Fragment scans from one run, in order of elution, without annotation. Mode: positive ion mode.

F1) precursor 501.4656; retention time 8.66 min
161.020=5 161.928=5 193.928=5 206.865=8 240.900=11 290.841=6 292.930=6 294.909=12 295.855=6 300.022=6 304.822=7 309.803=4 310.869=57 311.287=6 312.054=9 318.991=6 353.897=4 358.833=8 360.148=6 369.866=12 372.931=7 377.053=11 379.928=14 388.084=5 394.835=8 399.241=5 401.066=13 455.083=6 456.118=7 457.065=17 458.107=12 458.946=17 482.998=100 483.931=17 484.198=8 485.125=14

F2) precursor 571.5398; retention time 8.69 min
181.022=12 208.938=13 209.085=8 210.857=9 211.089=12 224.959=13 246.991=12 264.976=14 266.949=10 269.068=15 277.972=10 291.115=9 309.022=15 318.720=8 321.983=9 357.085=12 376.115=14 383.960=19 390.049=11 391.048=100 391.231=21 392.044=9 393.222=9 395.012=9 399.022=17 401.209=10 409.133=34 430.897=9 457.164=19 463.866=15 492.958=18 510.014=19 553.357=17 554.234=13 555.008=11 555.709=9

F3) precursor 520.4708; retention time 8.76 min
183.964=100 502.136=87 503.154=14

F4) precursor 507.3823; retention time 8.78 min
291.030=14 309.097=15 310.068=8 327.039=100 327.990=16 471.098=7

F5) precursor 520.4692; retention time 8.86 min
183.940=62 184.889=6 487.084=4 502.150=100 503.156=32 504.160=7

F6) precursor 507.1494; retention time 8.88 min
183.847=8 210.991=5 252.959=6 268.965=4 291.019=19 299.135=41 300.082=4 308.970=4 310.108=10 327.031=100 328.004=24 339.929=4 341.928=4 343.686=7 348.027=6 348.946=73 349.994=12 351.018=18 364.897=4 391.209=7 404.000=8 409.147=4 422.920=4 438.491=10 462.022=7 471.110=11 488.021=14 488.265=7 489.056=7 490.207=15

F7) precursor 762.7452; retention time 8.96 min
288.834=8 318.070=43 375.116=7 389.015=9 432.866=10 446.022=7 446.883=12 467.089=100 468.090=38 469.209=9 475.024=18 495.959=7 504.053=9 506.118=19 518.147=8 582.459=9 600.085=13 612.146=8 616.178=12 619.303=12 628.272=7 644.147=7 656.116=7 664.091=8 672.198=7 680.175=7 682.171=16 683.216=10 716.864=10 725.948=6 733.240=7 743.099=7 743.534=15 745.230=38 746.453=16 747.316=7

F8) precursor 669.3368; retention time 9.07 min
243.053=37 255.243=19 287.085=25 310.959=24 459.148=49 474.272=20 482.928=29 491.147=25 498.147=24 505.991=30 506.771=21 526.178=21 543.209=20 544.053=37 556.147=22 557.129=50 565.209=26 570.116=28 586.314=41 587.991=46 606.115=28 615.022=21 616.211=39 624.378=19 633.394=27 634.251=27 634.484=27 635.147=38 644.397=27 650.522=22 650.927=47 651.292=100 652.196=48 652.534=28 653.186=37 667.304=21

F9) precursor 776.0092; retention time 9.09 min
309.053=16 324.022=18 335.023=21 336.913=39 411.897=18 433.897=21 459.210=22 522.271=33 524.148=25 535.459=19 585.335=19 591.243=25 595.241=16 615.147=23 667.078=24 672.241=15 674.286=26 674.763=26 675.272=33 676.205=17 678.301=31 688.689=29 693.508=25 694.153=51 695.991=26 710.903=17 713.213=15 717.120=39 739.183=16 739.433=20 741.522=20 741.808=33 743.306=23 756.226=71 757.369=89 758.246=100

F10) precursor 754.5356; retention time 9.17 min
467.120=18 468.066=13 524.129=29 525.137=16 636.262=4 637.277=100 637.966=8 638.270=18 735.370=7 736.443=92 737.445=35

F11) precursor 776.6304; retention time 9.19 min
276.904=4 362.110=23 363.039=6 389.008=7 390.089=5 393.006=4 409.061=10 419.090=5 461.096=31 462.100=16 489.130=4 490.090=5 504.279=6 505.221=4 518.158=22 522.163=24 523.252=10 532.236=5 546.226=20 593.326=42 594.277=14 631.321=100 632.363=38 633.360=13 677.291=7 701.473=4 758.460=87 759.496=42 760.472=11

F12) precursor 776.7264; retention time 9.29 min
318.026=34 362.077=18 363.928=14 408.202=21 460.959=30 469.053=16 481.174=19 506.203=16 512.898=26 522.111=19 532.169=25 537.078=23 546.116=26 547.178=18 568.022=14 631.408=36 632.354=38 674.964=15 677.291=32 712.094=15 714.085=22 723.241=15 730.403=14 739.087=14 739.578=21 740.147=18 741.388=19 743.393=16 744.490=17 757.436=29 758.059=26 758.304=36 758.560=35 759.057=23 759.425=100 760.350=24

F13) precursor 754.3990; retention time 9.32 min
266.710=19 303.020=17 308.803=23 318.929=13 396.897=15 424.835=14 435.053=15 440.928=27 446.084=15 458.855=18 484.885=29 523.976=28 524.217=14 542.777=22 572.084=14 607.584=44 609.960=26 628.033=26 637.387=51 637.869=16 651.080=30 671.301=16 671.590=16 672.178=13 675.244=13 704.240=15 708.022=13 708.929=15 717.462=12 721.335=19 734.427=30 735.109=30 736.427=100 737.245=40 738.492=17 743.584=16

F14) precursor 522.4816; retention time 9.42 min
183.961=90 184.920=4 307.009=7 325.068=17 504.181=100 505.143=27

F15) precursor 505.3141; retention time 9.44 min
189.060=4 191.064=18 279.038=10 289.039=7 307.009=62 307.990=17 325.017=100 326.042=26 343.024=32 344.062=4 469.067=12 487.068=27 488.072=4

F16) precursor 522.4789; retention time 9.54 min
183.925=33 184.042=6 324.906=12 400.985=5 408.178=4 476.168=6 502.178=4 504.156=100 504.989=8 505.292=17 506.214=17

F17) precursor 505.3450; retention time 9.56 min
164.042=22 174.928=10 186.897=13 191.042=59 217.897=16 223.835=12 232.990=10 279.056=29 280.051=11 296.994=20 306.994=75 307.222=18 307.960=25 313.084=10 315.022=15 325.043=100 325.982=36 340.929=13 341.741=17 343.020=18 343.990=22 348.840=14 371.027=24 387.084=16 396.084=20 401.990=24 451.022=10 461.960=16 469.025=23 485.125=13 485.273=10 485.991=15 486.305=16 487.089=46 488.048=10 503.174=16

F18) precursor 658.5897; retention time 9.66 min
247.011=55 287.158=26 297.116=23 334.773=22 341.053=27 341.897=44 355.865=29 357.084=20 375.180=26 377.022=34 385.995=27 395.965=29 407.959=25 412.022=28 413.937=21 419.835=20 424.220=27 496.085=31 497.180=67 499.104=47 537.900=26 556.103=81 597.116=62 598.209=29 616.342=27 617.303=20 621.305=26 622.282=59 624.178=22 635.867=33 640.150=52 640.340=28 640.609=21 641.070=89 642.328=100 643.210=30

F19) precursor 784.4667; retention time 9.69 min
312.022=19 326.186=50 371.459=24 375.147=19 412.897=16 465.928=15 494.178=13 522.178=31 537.148=20 543.740=14 552.076=100 591.115=15 605.366=35 618.022=13 627.897=19 635.085=25 644.991=14 645.339=17 666.133=55 667.427=16 670.178=17 701.053=22 702.178=20 702.433=27 704.397=47 720.990=20 724.399=20 728.555=18 730.556=13 747.428=13 753.271=15 764.148=68 765.117=14 765.370=35 766.365=24 767.353=61

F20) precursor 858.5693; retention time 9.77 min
321.967=34 323.001=6 323.941=5 588.259=12 589.028=5 589.394=10 590.142=100 591.121=31 773.356=5

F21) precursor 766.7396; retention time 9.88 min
264.970=4 291.091=14 317.040=7 335.003=8 352.954=5 378.409=6 440.768=9 514.070=4 661.288=5 683.320=4 705.429=6 706.321=4 748.494=5 749.364=100 750.366=33 751.306=7

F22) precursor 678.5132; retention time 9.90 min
291.052=16 292.077=4 335.010=6 535.151=4 617.234=4 660.290=4 661.334=100 662.293=26

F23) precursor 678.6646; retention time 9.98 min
219.022=7 266.004=10 288.979=6 291.050=9 298.997=8 335.012=44 346.091=6 362.084=5 381.928=7 386.949=6 389.834=6 399.960=6 422.934=7 446.835=15 481.022=6 517.305=5 535.147=20 562.121=6 574.262=5 580.027=9 581.272=8 595.095=8 597.136=14 616.931=6 620.153=5 633.285=6 649.525=10 652.813=7 656.554=5 659.163=9 660.283=9 661.196=100 661.382=23 662.215=20 662.421=6 663.250=14

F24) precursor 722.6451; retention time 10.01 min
221.054=10 290.973=19 328.308=17 342.960=16 373.991=11 385.972=10 397.773=14 410.912=16 471.084=17 479.210=10 492.027=12 510.838=21 559.144=20 563.272=11 569.053=17 593.180=15 598.334=11 601.110=23 608.085=17 609.991=10 613.959=10 632.060=13 636.121=15 637.178=10 640.229=26 651.325=15 662.326=20 663.294=23 677.271=17 688.148=13 703.379=13 704.408=12 705.346=100 706.246=48 706.487=14 707.305=10

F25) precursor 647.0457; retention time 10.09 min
214.975=11 233.004=97 256.017=22 271.142=7 283.963=14 289.095=99 290.090=16 327.127=12 345.104=37 363.130=28 364.110=16 370.140=10 386.141=18 388.062=10 398.214=18 414.072=47 415.095=10 416.108=25 435.947=10 451.916=8 453.973=12 459.031=8 460.162=8 467.140=14 468.147=10 485.155=27 486.120=11 487.204=16 506.202=22 529.177=7 600.222=18 602.262=17 618.378=9 628.235=100 629.225=28 630.301=56

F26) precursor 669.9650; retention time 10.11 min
264.867=4 349.920=5 350.870=7 385.080=7 405.977=16 407.958=4 430.928=4 436.016=4 453.063=6 456.222=8 465.086=4 525.186=100 526.296=33 527.144=55 528.227=16 553.286=8 554.248=4 574.053=5 581.237=6 607.969=4 624.329=6 640.296=5 650.269=5

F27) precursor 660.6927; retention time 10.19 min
229.023=9 246.995=80 248.056=11 270.026=10 271.152=8 289.133=83 290.143=15 297.953=10 327.087=8 345.125=31 346.116=7 363.127=31 364.202=7 386.137=17 391.994=7 396.114=7 397.030=6 413.127=6 414.108=56 415.154=11 466.059=5 481.196=24 482.193=6 499.208=58 500.273=14 501.183=11 506.199=45 507.103=14 557.195=8 558.237=5 614.322=8 624.218=9 625.344=6 642.320=100 643.317=30 644.283=13

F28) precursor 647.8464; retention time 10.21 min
197.931=6 223.074=7 232.995=41 271.160=21 289.117=63 290.155=16 310.979=11 327.071=6 345.073=23 354.911=12 370.177=23 383.003=52 388.114=50 389.069=9 398.119=26 415.377=9 416.065=100 417.071=31 453.874=9 469.119=26 470.061=6 485.203=7 487.121=68 488.119=14 514.259=8 531.222=13 559.202=81 559.760=7 560.200=22 602.278=16 603.169=7 612.339=10 620.406=14 629.200=9 630.388=49 631.291=18

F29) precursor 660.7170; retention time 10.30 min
228.985=29 246.957=71 269.946=19 289.105=100 290.096=20 324.824=12 327.102=24 345.106=25 346.105=12 363.144=26 364.059=10 380.965=10 386.137=29 388.152=19 391.990=10 414.023=33 415.080=13 416.104=37 481.176=21 490.156=11 499.095=58 501.156=45 506.204=48 512.171=15 518.164=15 551.336=14 585.179=11 596.346=9 613.067=10 614.320=18 616.377=17 640.778=19 641.314=14 642.311=89 643.279=25 644.267=27

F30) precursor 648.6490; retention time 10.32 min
197.970=15 232.948=35 239.950=9 271.055=16 289.102=71 290.148=23 370.105=27 382.918=52 388.071=38 389.184=25 398.048=36 398.823=8 416.027=100 417.102=20 469.093=29 470.171=17 487.143=72 505.172=8 508.036=9 514.269=11 531.295=9 532.229=8 559.249=72 560.272=21 561.182=8 564.984=9 602.258=20 612.293=11 613.185=13 620.331=22 629.946=17 630.233=68 630.545=8 630.938=8 631.244=10 631.951=8

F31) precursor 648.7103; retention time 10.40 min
210.022=29 214.803=21 232.980=35 271.038=18 281.928=22 289.147=55 345.107=26 370.133=15 378.963=21 382.911=43 383.931=17 388.142=40 389.070=19 395.056=28 398.085=32 416.113=72 417.073=32 439.147=20 453.945=18 469.030=28 470.095=20 486.183=15 487.109=31 488.167=26 559.206=66 572.054=31 602.399=51 604.303=23 612.208=35 619.335=26 629.376=31 629.955=35 630.284=100 631.370=35 631.807=19 632.344=16

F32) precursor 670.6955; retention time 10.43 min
223.772=17 257.897=20 363.772=15 373.085=16 375.153=18 383.992=16 410.063=17 417.012=16 430.993=18 433.178=15 437.946=18 438.803=15 456.165=36 481.211=36 512.064=15 522.209=28 527.195=100 528.162=29 543.150=15 551.073=30 555.117=14 579.053=16 589.986=19 598.366=14 610.585=14 622.404=22 623.085=14 625.835=44 633.303=17 651.422=32 652.294=23 652.633=17 652.892=19 653.363=20 655.149=18 669.185=20

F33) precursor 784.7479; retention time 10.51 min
355.928=29 378.959=40 409.897=41 430.803=49 504.147=31 516.928=53 524.897=31 572.366=52 576.147=43 587.928=27 591.272=30 611.209=30 615.618=49 625.241=26 654.334=42 662.273=39 670.366=29 686.615=26 701.176=38 701.393=31 703.274=54 708.053=25 720.374=45 724.399=32 725.086=25 738.178=25 739.990=53 747.267=63 748.360=31 750.241=44 755.406=72 765.274=28 766.087=49 766.331=45 767.148=100 767.473=93

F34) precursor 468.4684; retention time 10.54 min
311.180=25 312.115=7 328.297=7 368.173=100 369.222=22 450.268=5

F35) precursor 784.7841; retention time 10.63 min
253.147=33 311.147=36 311.959=32 317.897=42 348.084=47 358.904=38 385.116=36 391.116=45 396.875=30 424.117=31 438.951=30 546.084=28 552.022=33 575.308=35 597.998=100 619.178=44 641.428=61 650.272=36 653.242=31 661.022=28 699.096=42 701.058=44 701.930=46 702.433=72 703.023=41 704.250=36 714.897=34 719.862=59 722.271=28 735.897=35 747.528=40 748.366=46 750.505=39 765.397=64 766.242=40 767.364=95

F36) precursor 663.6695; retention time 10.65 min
240.928=4 251.954=32 254.053=5 285.116=6 311.044=5 323.086=7 352.241=9 377.196=10 442.084=5 480.077=5 481.042=100 482.092=34 483.046=5 484.303=5 495.928=8 506.147=6 517.053=6 523.373=17 524.445=7 527.098=5 538.753=6 542.244=7 543.939=7 548.203=20 549.406=4 551.160=20 551.445=6 578.171=7 583.142=4 605.189=9 607.238=37 615.845=13 617.675=5 641.053=6 646.358=6 647.417=6

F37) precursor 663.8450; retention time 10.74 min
280.991=7 324.081=13 336.022=10 377.084=19 382.007=11 404.116=9 420.991=7 469.022=15 472.959=8 481.057=100 481.835=9 482.112=14 482.986=9 496.088=7 523.168=12 523.359=9 525.209=10 543.183=17 544.428=9 548.154=10 551.146=28 551.686=10 552.142=18 568.099=11 580.710=7 582.747=7 607.213=21 608.156=19 608.362=12 617.255=11 619.337=18 644.340=9 645.380=9 646.164=10 647.201=10 647.655=9

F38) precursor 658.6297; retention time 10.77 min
221.006=16 232.813=6 320.147=4 326.897=5 350.991=4 357.991=6 359.929=8 370.967=10 375.155=7 378.996=6 398.086=5 435.804=4 456.209=4 458.272=4 459.019=100 460.003=23 483.991=4 488.211=4 515.053=4 536.209=5 544.147=5 575.045=7 582.219=4 597.397=6 598.133=8 615.241=6 639.264=17 640.450=5 641.217=20 642.323=11 643.272=6

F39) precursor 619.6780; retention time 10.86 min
198.165=66 205.084=52 263.053=96 268.022=35 272.120=37 315.178=100 339.867=32 340.865=33 349.116=45 374.960=48 384.022=41 395.116=37 404.178=43 414.866=31 416.991=48 426.866=60 436.900=46 437.077=81 447.147=59 476.217=77 481.086=38 490.053=70 501.209=34 502.241=72 508.241=75 520.116=41 525.428=37 533.271=31 536.183=63 537.075=47 539.275=64 556.054=36 558.296=53 600.146=56 602.247=73 602.686=48

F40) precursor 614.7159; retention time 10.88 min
204.147=10 214.867=12 245.053=13 266.866=15 315.148=21 328.116=19 329.960=8 332.951=23 354.084=7 371.058=16 414.973=96 415.202=24 416.029=25 428.272=7 435.022=8 451.963=27 452.105=14 459.960=14 472.116=8 491.303=16 497.154=10 499.263=20 501.965=7 514.974=11 528.270=28 534.022=15 536.335=12 546.209=14 553.089=26 576.835=8 590.585=14 596.303=11 597.242=100 597.570=8 598.177=17 599.136=21

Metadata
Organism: Fungi
Acquired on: amaZon X
Preparation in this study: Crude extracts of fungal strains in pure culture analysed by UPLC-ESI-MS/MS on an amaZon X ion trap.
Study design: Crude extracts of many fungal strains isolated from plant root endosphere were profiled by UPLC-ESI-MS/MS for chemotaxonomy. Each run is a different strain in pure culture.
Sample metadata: method: UPLC-ESI-MS/MS, amaZon X; material: crude extract of pure fungal culture; setting: root endosphere isolate
Title: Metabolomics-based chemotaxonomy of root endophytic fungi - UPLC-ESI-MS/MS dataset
